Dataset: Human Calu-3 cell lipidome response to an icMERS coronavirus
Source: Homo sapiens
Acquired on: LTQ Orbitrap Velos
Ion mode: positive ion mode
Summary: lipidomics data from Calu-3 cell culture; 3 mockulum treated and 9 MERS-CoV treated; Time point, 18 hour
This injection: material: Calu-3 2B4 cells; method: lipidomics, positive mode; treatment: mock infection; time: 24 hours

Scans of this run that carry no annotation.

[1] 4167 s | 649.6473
127.0797:17
141.0639:24
155.1688:45
169.1956:43
183.2050:39
197.1360:44
211.2279:36
239.2584:69
253.2392:46
281.3470:29
297.3497:67
393.4285:100
435.6745:7
589.7183:7
593.5424:7
607.8231:28
631.6489:46
632.7955:9

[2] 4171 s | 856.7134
183.9534:100
523.5034:5
537.5410:6
583.6249:6
611.5490:4
821.7803:10
838.8838:4
839.7859:5

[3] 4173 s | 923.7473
311.2126:8
312.2077:8
575.6177:20
576.6252:65
577.6321:100
578.6240:65
622.6535:7
623.6111:15
624.6436:12
650.6658:11
651.6920:15
652.6490:12
838.8421:10
863.8298:7
865.7771:6
905.0957:8
906.0069:25
906.9288:74

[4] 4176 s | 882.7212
183.9948:42
311.1880:8
535.5919:12
537.5424:100
549.5231:17
563.5478:32
583.5945:12
597.5472:5
609.5717:29
611.6868:12
623.5630:18
637.6765:15
800.7467:10
822.6854:8
823.6966:10
847.8461:38
865.0380:14
865.8350:47

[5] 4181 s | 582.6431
268.7520:4
296.6746:7
297.6910:8
324.6906:8
325.7061:10
352.7058:4
353.7049:6
563.9668:100

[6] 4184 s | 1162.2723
580.6392:42
581.6430:100
582.6459:73
583.6486:16

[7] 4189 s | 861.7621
107.0576:4
184.0735:100
185.0769:22
186.0789:8
210.8888:4
313.2540:6
332.3351:3
353.0948:3
446.1558:3
559.1012:4
588.8748:4
656.6378:3
706.9746:3

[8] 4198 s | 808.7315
495.5273:4
509.5242:100
521.5151:22
523.5425:17
535.5413:84
537.5260:61
549.5267:78
551.5374:4
563.5306:82
565.5479:3
577.5692:51
591.5582:8
749.5533:5
791.6696:20

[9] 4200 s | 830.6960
184.0486:100
573.5710:16
574.5920:13
576.5980:4
601.5891:11
602.6300:12
689.8670:10
811.8784:6
812.8791:13

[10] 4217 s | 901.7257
351.3115:16
550.6329:3
551.6432:10
573.6201:50
574.6141:5
600.6479:4
601.6579:11
602.6703:9
603.6803:5
604.7042:6
617.6020:8
623.6290:6
628.7017:3
645.6331:100
646.6069:9
673.6723:8
883.9532:20
884.9130:28

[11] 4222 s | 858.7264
184.0058:100
184.9894:5
717.9184:3
840.0237:3
840.9838:8
841.9357:3

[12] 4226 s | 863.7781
551.7020:58
552.6296:28
553.6161:24
554.6406:23
562.6309:27
563.6981:55
564.6560:65
577.6419:27
578.6052:36
589.6415:50
590.6194:51
591.6514:27
592.7014:37
606.6679:32
828.8812:23
845.2153:24
846.0019:39
846.8852:100

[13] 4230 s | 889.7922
95.0856:66
123.1159:57
135.9659:41
137.1335:45
184.0728:54
255.1394:41
255.2286:39
313.2538:100
314.2786:41
350.2593:43
367.2644:44
419.3274:42
551.4741:74
568.9471:39
579.5262:69
604.5417:67
633.5397:50
660.7476:46

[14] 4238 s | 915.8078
95.0852:52
109.1008:67
123.1164:49
137.1344:35
184.0749:48
313.2526:86
331.7085:33
339.2879:51
351.2307:41
355.6953:30
547.2267:39
565.5143:76
577.5028:48
587.5009:46
615.5371:37
645.4839:53
659.4923:100
896.9450:43

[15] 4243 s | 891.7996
109.0982:34
138.9993:39
163.0560:42
166.8408:34
184.0735:100
242.0352:34
324.1123:33
330.4053:34
529.5986:38
556.4479:38
557.7888:41
587.4975:46
633.8008:39
635.5006:66
675.8938:33
712.1401:39
758.3898:47
876.3999:33

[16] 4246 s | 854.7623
509.5945:48
510.5551:64
571.5652:24
572.5633:59
573.5530:40
574.5564:18
575.6164:10
597.5872:36
598.5781:100
599.5837:74
600.5829:53
601.6591:33
610.7002:9
626.6809:20
627.6207:10
796.8016:14
838.0340:14
838.9166:39

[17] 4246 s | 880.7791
575.6471:4
576.6321:8
577.5993:6
597.6185:43
598.6113:100
599.5953:60
600.5784:40
601.6024:16
602.6601:4
604.6533:4
623.6430:18
624.6150:50
625.6293:38
626.6229:33
627.6310:14
821.7418:4
822.7529:28
863.9158:4

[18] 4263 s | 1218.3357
609.0343:52
609.8763:100
610.6854:42

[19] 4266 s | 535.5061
121.0386:25
123.0910:26
135.0499:33
137.1144:28
149.0331:22
155.1409:21
225.2048:40
237.1828:37
263.2409:25
281.1891:72
282.3041:27
289.2883:59
295.3171:38
307.2745:100
313.2497:20
461.4810:23
481.5693:70
517.4686:77

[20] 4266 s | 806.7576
142.1233:3
184.0734:100
185.0770:16
186.0776:6
267.2688:11
268.2720:8
535.4689:5

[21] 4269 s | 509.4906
99.0969:7
109.0228:5
113.0969:11
127.1257:6
137.1446:7
141.1583:13
155.2018:10
169.1143:12
211.1578:10
253.3071:6
263.2637:22
269.2673:19
281.3341:53
449.5289:10
451.1093:87
452.1365:15
491.1899:100
492.3744:18

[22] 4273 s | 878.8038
550.6215:3
577.7048:30
578.6595:96
579.6246:100
603.6768:11
604.6514:42
605.6458:45
861.8767:24

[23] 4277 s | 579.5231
123.0550:9
135.0588:14
137.0625:8
149.1026:9
151.1118:10
165.1209:9
239.2163:54
240.2033:41
247.2374:21
248.2416:20
265.2616:100
266.2391:96
267.2284:11
313.2982:15
314.2851:17
321.2924:18
322.2992:22
504.5642:20

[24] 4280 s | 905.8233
603.7369:12
604.7023:52
605.6885:100
606.6486:78
888.0020:3
888.9368:29

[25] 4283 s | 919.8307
551.5231:7
553.4677:7
577.5238:88
589.5970:7
591.7082:8
603.5847:38
635.6506:8
636.6297:9
637.6945:20
649.6072:6
650.7767:6
663.5993:9
807.7567:11
859.7883:45
863.7707:100
900.9574:10
901.9173:36
902.9017:19

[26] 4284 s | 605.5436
135.0531:11
149.0843:8
151.1016:5
163.1075:5
165.1358:5
247.2379:22
248.2326:18
265.2682:100
266.2466:78
267.2369:11
321.2905:18
322.2891:18
339.3224:15
340.3153:19
341.3367:5
530.5726:23
531.5709:6
548.5782:6

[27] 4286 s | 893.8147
311.2011:17
312.2214:20
563.6360:26
564.6246:55
565.6116:47
592.6291:58
593.6304:100
594.6400:77
604.7188:25
605.6446:40
606.6305:36
610.7003:16
611.6442:19
637.6829:10
651.6072:14
875.1481:10
875.9446:31
876.8800:31

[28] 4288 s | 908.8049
311.3332:5
563.6306:59
564.5983:100
604.5947:6
605.5897:3
609.5614:7
610.5665:15
624.5859:5
625.5825:37
626.5853:78
627.5768:27
628.5732:4
650.6677:6
651.5972:10
652.6130:18
653.6990:3
892.7623:63

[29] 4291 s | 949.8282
547.5272:29
557.8633:15
575.6592:16
577.5237:22
578.6627:38
603.6475:43
604.6590:43
619.6865:25
649.6459:16
650.7310:17
653.5598:24
665.6020:34
667.7090:39
693.7632:19
891.7813:18
931.1403:23
931.9451:91
932.8453:100

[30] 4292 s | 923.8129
575.5756:15
576.5805:25
577.5686:22
578.6354:34
591.6729:13
593.5005:14
626.7100:11
639.6755:20
640.5601:15
641.6754:15
650.7092:14
653.7650:15
863.6005:14
864.7043:18
865.7140:22
905.1444:12
905.9493:45
906.8521:100

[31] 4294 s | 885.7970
183.9896:13
289.2492:7
527.6014:12
529.5511:8
538.6267:16
539.6334:20
540.6103:12
545.5757:10
555.6369:10
579.6188:14
601.6464:97
603.6399:100
626.7230:7
627.6500:10
628.6772:10
629.6721:70
867.8833:71
868.8874:53

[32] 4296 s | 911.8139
289.2468:7
345.2826:7
563.6407:23
564.6367:44
565.6524:33
566.6308:23
601.6031:9
605.6469:11
611.6582:10
612.6616:15
627.6343:73
629.6318:38
652.6580:9
653.6593:11
654.6625:12
655.6680:23
894.0151:58
894.8972:100

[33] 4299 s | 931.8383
578.6568:6
579.6653:5
603.6836:5
604.6665:6
605.7041:13
606.7003:19
607.7068:19
608.6937:11
628.6943:12
629.6873:33
630.6796:37
631.6846:29
632.6849:25
657.7145:9
658.7011:8
896.9668:14
913.8847:22
914.9486:100

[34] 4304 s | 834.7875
184.0735:100
185.0767:19
186.0777:6

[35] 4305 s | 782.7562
123.1164:6
146.9818:29
162.0357:5
184.0732:100
229.8999:4
272.7451:5
378.4043:4
481.4017:4
537.4954:6
567.7441:4
577.5195:12
599.5014:20
636.3620:4
705.7411:4
708.6381:4

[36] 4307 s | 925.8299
577.7084:14
578.6987:39
579.6331:51
580.6332:43
626.6951:19
627.6500:9
640.7265:9
641.6625:8
643.6179:32
651.7356:14
652.7126:22
654.7342:8
865.8241:9
866.8526:9
867.8174:23
907.0812:19
907.9937:61
908.8864:100

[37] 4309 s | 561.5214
120.9913:12
123.0923:9
134.9900:20
137.0115:13
149.0257:16
151.0474:11
163.1221:15
165.1432:7
177.1188:11
191.1113:14
193.1782:7
205.1342:9
219.1344:10
237.1796:8
289.2561:53
295.2279:12
307.2477:100
543.5513:20

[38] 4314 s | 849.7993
533.6145:3
548.6085:5
549.5253:64
550.5157:100
551.4987:7
552.5970:10
564.5698:3
575.5910:31
576.5546:58
577.5746:31
578.5591:63
603.6349:16
604.5338:34
791.7169:3
831.7623:17
832.8344:31

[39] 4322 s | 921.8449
577.6054:49
579.6327:34
591.4852:10
592.6504:12
593.7029:11
605.6808:32
621.7509:24
622.6728:18
637.6993:19
639.7053:19
809.7786:11
861.9531:29
863.7629:18
865.8985:100
886.9271:13
903.2068:14
904.0060:50
905.0096:16

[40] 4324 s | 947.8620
577.7146:20
603.7296:67
605.0096:20
605.7646:100
618.6157:19
619.7432:13
631.5609:22
648.7012:15
663.7386:23
664.6288:30
665.6814:25
887.9766:68
889.9738:22
891.8734:25
912.0767:15
928.9240:25
930.0068:73
930.9857:37

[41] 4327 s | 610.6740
591.8178:100
592.8183:5

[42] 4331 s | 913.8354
563.6805:20
564.6588:33
566.6877:13
567.7084:24
568.6869:12
601.7001:7
603.6887:13
613.6772:7
614.6876:15
628.6976:6
629.6909:28
631.7181:28
640.7632:6
654.7137:6
656.7661:6
657.7451:13
896.0577:22
896.9501:100

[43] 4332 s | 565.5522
113.0412:20
127.0772:29
141.0608:28
155.1389:38
169.0525:38
183.1205:21
225.1649:30
239.1936:36
253.3000:45
263.2165:27
281.2366:100
282.2650:18
291.3577:40
297.2670:34
308.2643:22
309.3078:91
325.3727:30
547.5714:37

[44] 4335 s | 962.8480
311.2444:3
617.7022:100
635.6544:3
651.6549:9
663.6923:7
677.6743:8
679.6721:13
691.6536:3
705.7002:5
945.2096:6
945.9439:50

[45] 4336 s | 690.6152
95.0851:7
178.0174:5
184.0735:100
312.3756:5
318.7025:5
367.8690:5
432.3464:5
433.4735:5
458.0829:5
505.2393:5
596.7072:6

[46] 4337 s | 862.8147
95.0853:16
135.1178:14
184.0733:93
185.0767:25
186.0780:32
225.9472:15
246.1010:14
318.3945:13
360.3235:13
372.4102:18
390.3305:13
467.8718:18
563.5016:100
577.5162:51
589.5222:45
594.6522:25
804.6652:14
844.7601:13

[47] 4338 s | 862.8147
240.2124:8
241.2590:5
549.5575:5
563.6789:96
575.6902:5
577.6419:43
578.6576:15
579.6960:14
589.6627:100
591.6519:9
594.8743:4
603.6764:16
604.6369:33
605.6654:44
606.6653:4
617.7145:4
845.0585:10
845.9305:58

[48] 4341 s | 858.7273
183.9555:100
601.7029:3
839.9376:5
840.9053:8

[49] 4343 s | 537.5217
99.1153:15
113.0877:12
123.0940:9
127.0842:17
141.0233:26
155.1440:20
169.1543:18
183.2046:9
225.1577:30
239.1870:11
257.2068:9
263.2509:35
281.2168:100
282.2074:10
297.2930:50
309.3686:6
519.3552:12
520.2742:10

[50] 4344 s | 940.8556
591.7283:10
592.7142:30
593.7151:27
639.7168:4
640.7354:9
641.7236:11
653.6678:4
655.7214:6
923.9058:100

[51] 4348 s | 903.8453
577.6491:3
601.6464:3
602.5694:6
603.6047:50
604.6042:100
606.7208:5
630.7329:5
885.1740:5
885.9752:8
886.9344:29

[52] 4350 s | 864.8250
537.5997:3
563.5594:31
564.5925:85
565.5969:98
577.6545:15
578.6006:11
579.5306:11
589.5952:22
590.7006:61
591.6194:100
592.6590:6
593.6025:7
604.6779:5
605.7145:8
619.7213:3
847.2561:20
847.9595:77

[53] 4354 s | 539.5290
95.0852:8
154.8570:5
196.1201:6
224.0665:6
300.3233:8
301.3284:13
338.3783:95
339.3816:100
404.1257:6
408.4536:13
409.4601:17
450.5084:10
451.5068:10
489.4670:4
519.5419:5
522.7189:6
525.2549:5

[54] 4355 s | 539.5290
300.3186:87
301.3389:100
338.4000:20
409.4984:3
521.5114:3

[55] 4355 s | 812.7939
94.9322:3
123.1172:5
144.0583:3
162.8871:3
169.9430:3
172.0414:3
174.9152:4
184.0734:100
207.9980:4
212.1300:3
213.9395:3
246.1266:3
311.9174:3
344.3729:3
345.7173:3
450.7823:4
719.8943:4
783.7088:4

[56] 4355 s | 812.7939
183.9709:30
474.4174:19
537.6262:20
538.5844:72
539.5958:75
553.5836:15
560.7159:16
566.6781:12
567.6777:30
627.5682:36
671.7363:14
752.8475:11
753.6782:20
754.8569:46
756.9383:19
794.0714:28
794.8964:100
795.7792:59

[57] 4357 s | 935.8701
578.6033:24
579.6029:36
580.5859:18
604.6530:10
605.6570:34
606.6538:50
607.6505:68
608.6466:42
632.6866:30
633.6830:63
634.6857:96
635.6793:100
636.6857:67
660.6901:18
661.7245:33
662.6907:28
917.8380:13
918.9260:52

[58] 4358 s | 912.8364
599.6444:18
600.6443:10
601.6456:10
602.6835:5
605.7094:8
606.6915:4
607.7095:4
627.6774:100
628.6656:51
629.6745:36
630.6644:19
655.7002:25
656.7155:13

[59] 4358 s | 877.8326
576.5707:6
577.5706:55
578.5579:100
603.6017:24
604.5904:49
606.5957:4
860.7280:26

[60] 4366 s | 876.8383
549.6504:4
563.6609:7
575.7005:5
577.6298:100
591.6935:6
603.6260:52
605.6884:5
859.2446:3
859.9590:19
